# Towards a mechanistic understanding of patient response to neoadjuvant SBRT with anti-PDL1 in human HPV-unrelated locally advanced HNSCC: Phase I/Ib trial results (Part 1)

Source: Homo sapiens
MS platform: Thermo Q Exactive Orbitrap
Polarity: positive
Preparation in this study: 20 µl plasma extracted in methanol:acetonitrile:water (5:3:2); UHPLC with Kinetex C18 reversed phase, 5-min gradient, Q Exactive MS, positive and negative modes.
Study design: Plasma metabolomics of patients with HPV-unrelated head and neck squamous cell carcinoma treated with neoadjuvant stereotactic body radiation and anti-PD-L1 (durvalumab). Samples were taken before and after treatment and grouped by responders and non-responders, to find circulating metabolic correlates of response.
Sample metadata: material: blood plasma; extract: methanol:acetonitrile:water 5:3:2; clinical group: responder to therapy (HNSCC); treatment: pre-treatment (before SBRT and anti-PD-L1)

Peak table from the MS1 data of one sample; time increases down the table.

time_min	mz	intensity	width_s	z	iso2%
0.66	412.196	1.8e5	2	-	-
0.66	149.060	1.8e5	2	-	-
0.66	582.207	1.8e5	6	-	-
0.66	163.060	1.6e5	8	-	-
0.66	203.007	1.5e5	3	-	-
0.66	226.083	1.5e5	3	-	-
0.66	556.173	1.5e5	7	-	-
0.66	178.134	1.5e5	2	-	-
0.66	157.084	1.4e5	1	-	-
0.66	193.983	1.3e5	2	-	-
0.66	111.021	1.3e5	3	-	-
0.66	154.050	1.3e5	3	-	-
0.66	279.056	1.2e5	2	-	-
0.66	271.090	1.2e5	2	-	-
0.66	158.081	1.1e5	26	-	-
0.66	100.113	1.0e5	4	-	-
0.66	164.008	8.5e4	3	-	-
0.67	171.076	2.1e5	5	-	-
0.67	181.026	1.9e5	5	-	-
0.67	289.944	1.7e5	1	-	-
0.67	97.534	1.7e5	2	-	-
0.67	200.907	1.3e5	1	-	-
0.67	112.040	8.7e4	68	-	-
0.68	110.020	1.9e5	2	-	-
0.68	320.865	1.6e5	2	-	-
0.68	300.863	1.3e5	1	-	-
0.68	100.040	9.2e4	67	-	-
0.68	144.952	7.8e4	2	-	-
0.68	87.056	5.7e4	6	-	-
0.68	398.840	2.6e5	2	-	-
0.68	174.896	2.0e5	2	-	-
0.68	244.896	1.9e5	2	-	-
0.68	160.920	1.3e5	2	-	-
0.68	502.824	1.1e5	1	-	-
0.68	177.958	1.1e5	5	-	-
0.68	198.097	9.8e4	1	-	-
0.68	294.855	9.7e4	2	-	-
0.68	161.993	7.6e4	3	-	-
0.68	209.983	7.4e4	3	-	-
0.69	256.899	2.4e5	3	-	-
